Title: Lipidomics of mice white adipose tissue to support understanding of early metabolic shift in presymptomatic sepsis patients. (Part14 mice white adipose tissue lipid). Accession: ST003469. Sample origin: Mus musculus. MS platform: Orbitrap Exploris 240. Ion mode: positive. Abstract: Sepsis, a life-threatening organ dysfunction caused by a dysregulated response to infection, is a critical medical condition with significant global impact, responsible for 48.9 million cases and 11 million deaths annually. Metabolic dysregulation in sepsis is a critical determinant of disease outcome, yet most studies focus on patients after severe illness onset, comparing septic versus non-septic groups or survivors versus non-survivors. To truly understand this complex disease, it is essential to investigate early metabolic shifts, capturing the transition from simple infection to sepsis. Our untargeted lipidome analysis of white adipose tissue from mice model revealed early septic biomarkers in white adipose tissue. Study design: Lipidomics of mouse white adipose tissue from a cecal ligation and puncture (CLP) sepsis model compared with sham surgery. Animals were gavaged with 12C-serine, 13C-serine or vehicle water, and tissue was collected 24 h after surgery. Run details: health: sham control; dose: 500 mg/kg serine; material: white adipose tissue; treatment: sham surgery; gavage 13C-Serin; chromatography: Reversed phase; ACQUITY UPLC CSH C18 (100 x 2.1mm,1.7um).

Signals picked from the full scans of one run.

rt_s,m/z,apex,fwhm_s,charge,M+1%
33,243.183,5.5e7,3,2,28
33,485.358,3.3e7,3,1,28
33,384.772,2.8e7,3,2,39
34,202.180,7.6e7,3,1,13
35,316.212,1.0e8,3,1,18
35,283.175,9.8e6,2,-,-
35,599.390,2.9e7,3,-,-
36,221.111,7.8e8,3,1,12
37,238.099,4.5e9,7,1,14
37,207.057,2.4e8,7,1,13
37,220.089,1.7e8,7,-,-
37,222.086,4.8e7,7,-,-
37,240.113,6.8e6,7,-,-
38,239.097,1.8e7,7,-,-
39,240.105,3.7e7,5,-,-
39,430.244,8.3e6,5,-,-
39,238.087,2.4e7,5,-,-
39,221.092,2.0e7,7,-,-
39,203.086,1.4e7,7,-,-
39,238.079,1.0e7,7,-,-
40,202.078,5.8e7,7,-,-
43,205.079,2.8e7,3,1,13
43,613.351,2.4e7,4,1,40
44,449.349,4.8e7,3,1,28
44,393.286,2.4e7,3,1,26
44,376.259,2.0e7,3,1,27
45,652.304,1.4e8,3,1,41
45,281.138,1.2e7,4,1,17
45,295.117,7.2e6,3,-,-
45,453.167,6.8e6,5,1,31
45,415.211,4.3e8,4,1,27
45,488.301,2.1e8,3,1,32
45,432.238,1.2e8,4,1,28
45,460.269,9.8e7,5,1,27
45,474.285,2.6e7,5,1,34
45,846.443,1.1e7,3,1,67
45,458.254,9.9e6,3,1,37
45,397.201,6.7e6,4,1,19
53,223.064,9.0e6,3,-,-
62,746.526,6.8e6,3,1,40
63,702.500,9.7e6,4,1,38
64,658.474,1.3e7,3,1,30
64,225.061,1.3e7,4,-,-
64,355.070,1.1e7,4,1,28
64,427.068,8.5e6,5,1,36
65,297.082,1.6e8,4,-,-
65,223.064,1.1e8,4,-,-
65,389.112,8.1e7,4,1,31
65,299.062,7.2e7,4,1,21
65,371.101,4.9e7,4,1,32
65,298.082,3.4e7,4,-,-
65,299.078,2.1e7,4,1,16
65,281.051,2.0e7,4,-,-
65,225.043,1.9e7,4,-,-
65,224.062,1.4e7,4,1,10
65,434.170,1.4e7,5,1,31
65,411.094,1.3e7,5,1,32
65,614.448,1.3e7,4,1,33
66,570.421,1.2e7,4,1,31
67,526.395,8.0e6,4,1,28
73,356.389,6.1e7,3,1,25
84,512.416,7.3e6,3,1,27
85,529.399,1.9e7,4,1,27
85,508.188,7.8e7,6,1,40
85,225.043,3.0e7,4,-,-
86,463.131,5.4e8,4,1,40
86,371.101,2.9e8,4,1,30
86,297.082,2.5e8,4,-,-
86,223.064,2.2e8,4,-,-
86,445.120,2.0e8,4,1,38
86,480.157,1.1e8,4,1,45
86,299.062,1.1e8,4,-,-
86,298.082,5.2e7,5,-,-
86,355.070,4.2e7,4,1,32
86,299.078,3.4e7,4,1,15
86,281.051,2.8e7,5,-,-
86,224.062,2.7e7,5,1,10
86,225.061,2.2e7,4,-,-
86,300.061,2.2e7,4,-,-
86,202.078,2.1e7,4,1,13
86,467.125,1.7e7,4,1,23
86,429.089,1.6e7,4,1,29
86,301.058,1.5e7,4,1,14
86,227.022,1.1e7,4,-,-
86,522.204,8.7e6,6,-,-
86,248.059,6.9e6,4,-,-
86,485.113,2.4e7,6,1,41
86,501.086,1.6e7,6,1,39
86,468.390,8.5e6,4,1,23
86,256.300,8.2e6,4,-,-
88,424.363,6.6e6,3,1,29
92,523.097,9.0e6,4,1,46
92,540.124,6.7e6,4,1,46
94,355.070,1.0e7,4,1,30
109,382.368,8.5e6,4,1,26
113,523.097,1.3e7,3,1,46
120,575.105,1.6e7,7,1,55
120,298.347,1.5e7,4,1,18
120,554.176,1.4e9,5,1,50
120,371.101,1.2e9,5,1,32
120,537.149,3.3e8,5,1,52
120,582.207,1.2e8,7,1,48
120,519.139,1.2e8,5,1,47
120,355.070,1.1e8,5,1,31
120,445.120,2.0e7,5,1,41
120,225.043,1.9e7,5,-,-
120,297.082,1.7e7,5,1,25
120,375.095,1.6e7,5,1,21
120,315.093,1.5e7,5,1,17
120,281.052,7.9e6,5,-,-
120,224.063,7.6e6,5,-,-
120,248.059,7.4e6,4,-,-
121,223.064,6.1e7,5,-,-
121,202.078,4.9e7,4,1,10
121,559.131,2.1e7,5,1,53
121,299.062,2.0e7,5,1,20
121,597.224,1.3e7,6,1,47
121,203.086,1.1e7,4,-,-
121,225.061,7.4e6,5,-,-
122,596.223,1.8e7,7,-,-
124,284.331,2.6e7,4,1,21
130,686.574,1.4e7,6,1,41
130,691.530,1.3e7,7,1,41
130,353.266,1.4e7,4,1,20
130,745.514,9.7e6,4,1,42
130,515.396,7.8e6,3,2,66
134,371.101,1.3e8,5,1,31
135,440.410,2.4e8,4,1,30
135,355.070,2.1e7,5,1,28
137,540.124,1.0e7,6,1,46
137,523.097,7.4e6,5,1,46
141,519.139,8.0e6,5,1,49
145,690.141,1.8e7,4,1,61
145,447.099,1.2e7,4,1,38
145,537.149,7.2e6,5,1,46
146,429.089,2.7e7,4,1,38
175,224.062,2.6e7,6,1,11
175,389.112,1.9e7,6,1,40
175,671.243,1.1e7,8,-,-
175,225.043,1.1e7,6,-,-
175,299.062,1.0e7,6,1,25
176,628.195,2.8e9,6,1,59
176,371.101,3.1e8,6,1,31
176,223.064,1.9e8,6,1,2
176,611.168,1.3e8,6,1,55
176,445.120,9.7e7,6,1,40
176,656.226,8.3e7,7,1,56
176,593.158,8.0e7,6,1,53
176,355.070,6.0e7,5,1,28
176,202.078,4.9e7,6,1,12
176,649.124,1.9e7,7,1,50
176,633.151,1.5e7,6,1,61
176,203.086,1.3e7,6,-,-
176,429.089,8.7e6,5,-,-
176,297.083,8.7e6,5,-,-
176,285.010,7.6e6,4,-,-
176,359.028,6.7e6,4,-,-
176,241.074,1.1e7,6,-,-
177,670.242,1.6e7,8,-,-
177,672.241,8.1e6,8,-,-
181,747.592,7.1e6,3,1,52
189,381.298,4.1e7,3,1,22
189,742.637,1.5e7,5,1,43
189,557.443,1.3e7,3,2,68
189,801.576,1.3e7,3,1,45
189,739.606,7.1e6,3,1,34
190,747.592,1.8e7,6,1,45
192,614.143,4.2e7,3,1,59
193,593.158,8.2e6,5,1,55
194,445.120,2.7e8,3,1,42
194,522.204,2.2e8,3,1,47
194,429.089,1.6e7,3,1,41
194,550.236,1.2e7,3,1,42
194,505.178,7.0e6,3,1,49
195,630.173,1.2e7,3,1,65
196,554.176,3.9e7,4,1,50
196,519.139,2.5e7,3,1,46
196,447.099,8.3e6,4,1,38
196,468.441,1.4e8,5,1,33
196,503.108,1.0e7,5,1,43
197,611.168,9.4e6,3,1,59
198,521.117,9.4e6,3,1,51
206,371.101,5.0e7,4,1,32
206,478.178,4.3e7,4,1,43
206,297.082,8.8e6,4,-,-
207,723.588,1.3e7,4,1,46
207,593.158,1.2e7,4,1,61
207,431.068,1.1e7,4,1,37
207,362.298,1.0e7,4,2,47
207,656.226,8.3e6,4,1,60
208,630.173,6.4e7,3,1,57
208,538.145,2.0e7,4,1,50
208,595.135,1.5e7,3,1,55
208,521.118,9.5e6,4,1,50
208,635.129,8.8e6,3,1,62
208,658.203,1.1e7,4,1,62
213,368.425,8.5e6,4,1,29
215,538.144,2.8e8,4,1,49
215,521.118,2.3e8,4,1,49
215,566.176,2.1e7,4,1,46
215,299.062,1.1e7,4,-,-
218,723.588,1.2e7,4,1,46
223,730.245,9.0e7,6,1,64
223,745.263,1.1e7,7,-,-
224,225.043,8.9e6,4,-,-
225,702.214,3.9e9,5,1,65
225,371.101,6.2e7,4,1,34
225,202.078,5.4e7,5,1,14
225,685.187,4.4e7,5,1,65
225,223.064,3.5e7,4,-,-
225,315.093,2.3e7,4,1,26
225,723.142,2.0e7,6,1,61
225,429.089,2.0e7,4,1,36
225,703.150,2.0e7,4,-,-
225,707.169,1.7e7,5,1,66
225,704.147,1.5e7,5,-,-
225,299.062,1.5e7,4,-,-
225,203.086,1.2e7,4,-,-
225,463.131,1.1e7,4,1,47
225,445.120,7.3e7,4,1,36
225,667.177,7.0e7,5,1,57
225,355.070,2.7e7,4,1,35
225,297.082,1.7e7,5,-,-
225,744.263,1.6e7,7,-,-
225,359.029,1.3e7,4,1,37
225,285.009,7.2e6,4,-,-
226,758.276,2.9e7,7,1,65
226,746.260,1.0e7,6,-,-
227,593.158,3.0e7,5,1,58
228,628.195,1.9e7,7,1,60
235,338.342,1.0e7,4,1,26
236,340.394,8.5e6,5,1,26
237,688.162,4.0e7,5,1,63
242,669.155,1.0e7,4,1,62
242,706.191,6.7e6,3,1,46
242,822.147,6.5e6,5,1,80
243,732.223,7.2e6,5,1,68
247,667.177,4.1e7,4,1,62
247,595.137,1.1e7,4,1,56
249,202.078,7.5e6,5,1,11
249,596.223,6.5e8,4,1,55
249,519.139,9.6e7,4,1,47
249,624.255,2.7e7,3,1,50
249,371.101,6.8e6,5,1,30
251,503.887,7.4e6,5,2,69
252,642.211,8.5e6,4,1,56
261,762.180,1.2e8,7,1,70
262,822.147,7.0e6,5,1,75
263,790.212,1.3e7,5,1,77
265,667.177,8.5e6,5,1,65
265,780.191,7.4e6,5,1,73
268,552.197,1.2e8,5,1,51
268,371.101,2.3e7,5,1,31
268,445.120,9.7e6,5,1,39
274,612.163,5.2e8,5,1,58
274,595.137,2.7e7,5,1,54
274,640.195,9.7e6,4,1,58
283,552.197,4.2e7,4,1,51
284,832.295,4.4e7,8,-,-
284,834.294,2.5e7,8,-,-
284,203.086,1.2e7,6,-,-
285,804.264,6.3e7,8,1,78
285,743.194,3.6e7,6,1,41
285,355.070,1.9e7,6,1,38
285,797.161,1.8e7,8,1,74
285,299.062,1.7e7,5,1,28
285,819.284,1.6e7,8,-,-
285,429.089,8.4e6,5,1,30
285,389.112,8.1e6,6,-,-
285,836.294,7.7e6,7,1,33
285,817.260,6.8e6,6,-,-
285,225.043,6.8e6,5,-,-
285,776.233,3.6e9,6,1,71
285,741.195,5.3e7,6,-,-
285,202.078,4.8e7,6,1,10
285,742.196,4.1e7,6,-,-
285,371.101,2.5e7,5,1,28
285,445.120,2.0e7,7,1,42
285,359.028,1.1e7,6,1,28
285,778.306,7.7e6,6,-,-
286,503.108,7.9e6,4,1,41
287,833.295,3.1e7,8,-,-
287,818.282,2.1e7,8,-,-
287,835.293,1.5e7,8,-,-
287,781.187,1.4e7,6,1,75
287,820.281,1.2e7,8,-,-
288,670.468,8.4e6,4,1,44
289,726.530,7.9e6,4,1,51
292,552.197,2.2e7,5,1,50
295,762.180,1.8e8,5,1,68
295,745.154,7.4e6,5,1,75
298,836.199,1.0e7,6,1,79
300,519.139,7.5e6,5,1,46
315,686.182,1.8e7,5,1,65
317,767.135,7.0e6,5,1,72
318,762.180,1.6e8,5,1,70
318,790.211,1.7e7,6,1,74
318,804.226,9.7e6,5,1,76
318,783.110,8.2e6,6,1,70
325,670.242,7.7e8,5,1,62
325,593.158,2.6e7,5,1,55
325,912.197,1.5e7,5,1,76
325,698.274,1.5e7,6,1,64
325,355.070,6.9e6,5,1,28
326,202.078,7.2e6,6,1,12
328,716.229,6.6e6,5,1,70
332,790.212,1.1e7,5,1,68
333,762.180,3.2e7,5,1,73
339,912.197,1.7e7,7,1,84
340,940.228,9.0e6,5,1,82
345,686.182,3.3e8,5,1,65
345,742.245,3.0e7,5,1,71
345,714.214,8.0e6,5,1,70
346,836.199,1.7e7,5,1,79
349,940.228,9.9e6,6,1,85
350,912.197,3.3e7,7,1,84
350,968.260,1.0e7,7,1,89
353,626.216,2.0e8,5,1,60
353,371.101,1.0e7,6,1,35
353,654.247,7.0e6,6,1,60
358,762.180,3.3e7,6,1,69
359,593.158,1.5e7,6,1,57
364,702.214,2.0e7,5,1,65
364,685.187,1.1e7,5,-,-
364,686.186,8.7e6,5,-,-
364,687.185,7.3e6,5,1,46
364,595.136,6.7e6,5,1,58
368,895.303,7.6e6,8,-,-
368,878.283,6.9e7,9,1,71
368,202.078,3.3e7,8,1,10
368,882.280,1.4e7,8,-,-
368,203.086,8.4e6,8,-,-
369,850.252,3.0e9,7,1,82
369,815.214,2.3e7,7,-,-
369,892.300,2.3e7,8,1,82
369,816.214,2.2e7,6,1,71
369,851.144,1.8e7,7,1,71
369,851.166,1.5e7,7,-,-
369,299.062,1.1e7,7,1,18
369,371.101,9.7e6,7,1,27
369,359.029,8.6e6,7,1,27
369,857.202,7.7e6,4,1,44
369,445.120,7.4e6,6,1,46
369,268.978,7.0e6,7,-,-
370,906.314,6.2e7,8,1,84
370,355.070,2.0e7,7,1,28
370,871.180,1.5e7,8,1,76
371,880.282,4.4e7,9,1,52
375,564.251,6.9e6,6,1,51
375,626.216,4.2e7,5,1,58
377,702.214,1.4e8,6,1,64
377,685.187,3.5e7,6,1,67
377,595.137,3.0e7,6,1,53
377,730.245,1.6e7,7,1,62
379,723.143,6.5e6,7,1,73
380,782.569,2.5e7,7,1,50
380,836.199,2.1e7,7,1,78
380,754.562,7.3e6,7,1,57
380,698.499,7.0e6,5,1,44
380,912.197,6.7e6,7,1,86
388,626.216,2.8e7,9,1,58
390,730.245,5.9e7,8,1,65
392,702.214,5.2e8,6,1,66
392,595.137,1.0e8,6,1,54
392,667.177,4.9e7,6,1,67
392,685.187,2.5e7,6,1,66
392,707.169,1.5e7,10,1,68
392,723.143,1.2e7,9,1,66
392,745.261,1.0e7,10,1,68
392,651.145,9.7e6,6,1,62
392,563.074,9.2e6,6,1,49
392,728.230,7.3e6,6,1,71
392,202.078,7.0e6,7,1,11
392,579.106,6.9e6,6,1,54
394,744.260,1.4e7,10,-,-
397,912.197,8.1e6,22,-,-
397,913.198,7.7e6,22,1,82
401,703.575,4.7e7,6,1,44
429,800.322,6.6e6,7,1,76
430,744.261,6.2e8,7,1,69
430,667.177,9.0e6,7,1,62
430,772.292,1.9e7,7,1,74
432,760.201,1.0e7,7,1,70
433,536.165,2.2e7,7,1,47
438,782.569,2.8e7,9,1,51
450,760.201,1.6e8,6,1,73
450,880.262,3.2e7,8,1,82
450,816.263,1.5e7,7,1,76
450,857.185,9.3e6,7,1,72
451,852.230,7.9e7,7,1,78
451,894.277,1.3e7,8,1,84
451,908.293,1.8e7,6,1,84
451,808.585,1.1e7,12,1,53
451,817.194,1.1e7,7,1,83
452,836.199,9.8e6,7,1,73
452,873.160,7.4e6,8,1,75
456,758.569,2.1e8,8,1,47
458,776.232,9.6e7,7,1,73
458,669.156,1.2e7,8,1,63
458,818.279,9.6e6,8,1,76
